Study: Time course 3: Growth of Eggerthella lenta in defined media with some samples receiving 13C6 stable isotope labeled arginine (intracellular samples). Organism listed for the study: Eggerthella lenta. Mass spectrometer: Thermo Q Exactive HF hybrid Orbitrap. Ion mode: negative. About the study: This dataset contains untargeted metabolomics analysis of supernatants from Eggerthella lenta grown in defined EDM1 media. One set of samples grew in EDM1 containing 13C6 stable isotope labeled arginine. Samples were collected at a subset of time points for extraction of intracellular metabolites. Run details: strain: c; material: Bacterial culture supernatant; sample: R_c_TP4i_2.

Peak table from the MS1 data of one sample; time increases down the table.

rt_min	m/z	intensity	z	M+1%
10.14	135.8948	1.4e4	-	-
10.15	160.9762	2.2e4	-	-
10.15	296.8719	1.4e4	-	-
10.16	346.8432	1.9e4	-	-
10.16	414.8314	1.6e4	-	-
10.17	434.8661	2.1e4	-	-
10.17	215.8768	2.1e4	-	-
10.19	96.9716	3.2e4	-	-
10.19	96.9880	2.5e4	-	-
10.20	158.9786	1.6e5	1	13
10.20	117.9287	1.2e5	-	-
10.20	102.0197	1.2e5	-	-
10.20	210.9502	1.8e4	-	-
10.20	117.0432	1.6e4	-	-
10.20	96.9733	1.5e4	-	-
10.21	130.0510	1.7e5	-	-
10.21	216.9285	1.3e5	-	-
10.21	116.9210	1.3e5	-	-
10.21	113.9263	6.4e4	-	-
10.21	160.9356	3.5e4	-	-
10.21	117.9191	3.4e4	-	-
10.21	232.9445	2.5e4	-	-
10.21	117.0214	2.0e4	-	-
10.21	262.9216	1.7e4	-	-
10.21	387.0543	1.4e4	-	-
10.23	91.0074	1.8e4	-	-
10.25	316.8538	3.6e4	-	-
10.25	266.8824	1.2e4	-	-
10.26	336.8879	3.5e4	-	-
10.26	212.0195	1.6e4	-	-
10.26	177.9032	1.4e4	-	-
10.28	154.9283	2.0e4	-	-
10.28	132.9463	1.3e4	-	-
10.29	213.8799	4.8e4	-	-
10.29	98.9393	2.5e4	-	-
10.30	194.9059	8.5e4	-	-
10.30	181.9473	5.4e4	-	-
10.30	61.9792	2.9e4	-	-
10.30	115.8976	2.1e4	-	-
10.30	254.9267	1.4e4	-	-
10.30	112.9638	1.3e4	-	-
10.32	100.9260	1.2e4	-	-
10.33	116.9210	1.3e5	-	-
10.33	284.9161	3.0e4	-	-
10.33	195.9059	1.5e4	-	-
10.34	111.0201	1.6e5	-	-
10.34	96.9867	3.0e4	-	-
10.34	201.9062	2.4e4	-	-
10.34	115.9436	2.0e4	-	-
10.34	116.9521	1.6e4	-	-
10.34	301.9063	1.4e4	-	-
10.36	236.8877	1.4e4	-	-
10.44	330.8707	1.5e4	-	-
10.46	226.9278	8.0e4	-	-
10.46	248.9097	3.9e4	-	-
10.46	278.8991	3.3e4	-	-
10.46	398.8583	1.5e4	-	-
10.46	346.8867	1.5e4	-	-
10.47	294.9152	2.1e4	-	-
10.50	118.0510	1.9e5	-	-
10.54	78.9591	1.3e5	-	-
10.57	174.9137	2.1e4	-	-
10.58	100.9337	1.7e5	-	-
10.59	117.9287	8.1e4	-	-
10.59	304.9145	4.1e4	-	-
10.59	178.9491	3.5e4	-	-
10.59	316.8973	1.6e4	-	-
10.61	111.0201	1.5e5	-	-
10.61	242.9437	4.6e4	-	-
10.61	146.9614	4.1e4	1	10
10.61	320.8866	3.8e4	-	-
10.61	208.9171	2.9e4	-	-
10.61	176.9604	1.8e4	-	-
10.61	91.0003	1.7e4	-	-
10.61	243.9180	1.3e4	-	-
10.62	310.8800	2.1e4	-	-
10.66	91.0201	4.5e4	-	-
10.66	174.9969	1.6e4	-	-
10.66	310.9313	1.3e4	-	-
10.67	163.8975	2.4e4	-	-
10.67	174.9997	1.9e4	-	-
10.67	378.8679	1.3e4	-	-
10.70	175.9596	4.8e4	-	-
10.70	174.9264	2.4e4	1	18
10.70	372.9019	1.5e4	-	-
10.71	173.9263	1.8e5	1	2
10.71	111.0201	1.6e5	-	-
10.71	96.9603	8.6e4	-	-
10.71	99.9259	8.0e4	-	-
10.71	96.9522	2.1e4	-	-
10.71	61.9793	2.1e4	-	-
10.71	131.0350	2.1e4	-	-
10.71	212.0201	1.5e4	-	-
10.73	130.0510	1.6e5	-	-
10.73	164.9273	1.4e4	-	-
10.73	388.8745	1.4e4	-	-
10.74	326.8526	2.1e4	-	-
10.74	91.0004	1.6e4	-	-
10.76	91.0197	4.7e4	-	-
10.79	116.9214	3.6e4	-	-
10.81	202.9291	4.0e4	-	-
10.81	192.9002	1.9e4	-	-
10.81	394.8403	1.4e4	-	-
10.82	174.9147	1.4e4	-	-
10.82	116.9963	1.4e4	-	-
10.91	129.0558	1.1e5	-	-
10.91	146.9613	2.9e4	-	-
10.94	239.9032	2.0e4	-	-
10.97	132.8679	1.3e5	-	-
10.97	285.9089	2.7e4	-	-
10.97	96.9712	1.6e4	-	-
11.01	91.0202	4.3e4	-	-
11.02	111.0201	1.7e5	-	-
11.02	130.0510	1.5e5	-	-
11.02	98.0248	8.6e4	-	-
11.02	117.0426	1.4e4	-	-
11.03	146.9615	1.9e4	-	-
11.05	78.9591	1.0e5	-	-
11.07	129.0558	1.2e5	-	-
11.09	96.9526	2.0e4	-	-
11.09	212.0200	1.4e4	-	-
11.09	117.0212	1.4e4	-	-
11.11	78.9591	1.0e5	-	-
11.13	116.9967	1.4e4	-	-
11.19	91.0006	1.7e4	-	-
11.21	96.9717	1.6e4	-	-
11.22	118.0510	1.8e5	-	-
11.22	96.9869	2.0e4	-	-
11.22	117.0427	1.5e4	-	-
11.26	96.9518	1.8e4	-	-
11.26	116.9957	1.4e4	-	-
11.26	146.9326	1.3e4	-	-
11.30	91.0004	1.6e4	-	-
11.31	61.9978	1.4e4	-	-
11.34	118.0510	1.6e5	-	-
11.37	96.9602	6.9e4	-	-
11.40	129.0558	1.3e5	-	-
11.43	212.0207	1.2e4	-	-
11.47	117.0421	1.3e4	-	-
11.48	96.9603	7.2e4	-	-
11.48	118.9268	1.3e4	-	-
11.50	130.0510	1.5e5	-	-
11.51	96.9529	1.4e4	-	-
11.53	129.0558	1.2e5	-	-
11.54	96.9714	1.5e4	-	-
11.62	111.0201	1.5e5	-	-
11.62	129.0558	1.3e5	-	-
11.62	102.0198	1.0e5	-	-
11.62	96.9602	7.3e4	-	-
11.62	121.0295	6.2e4	-	-
11.63	91.0068	2.6e4	-	-
11.63	117.0237	1.2e4	-	-
11.67	152.9786	3.7e4	-	-
11.69	91.0005	1.8e4	-	-
11.70	61.9975	2.2e4	-	-
11.71	207.9763	2.0e4	-	-
11.71	96.9879	1.4e4	-	-
11.75	111.0201	1.7e5	-	-
11.75	130.0510	1.6e5	-	-
11.75	212.0187	1.4e4	-	-
11.82	91.0189	3.8e4	-	-
11.91	129.0558	1.4e5	-	-
11.91	129.9758	8.7e4	-	-
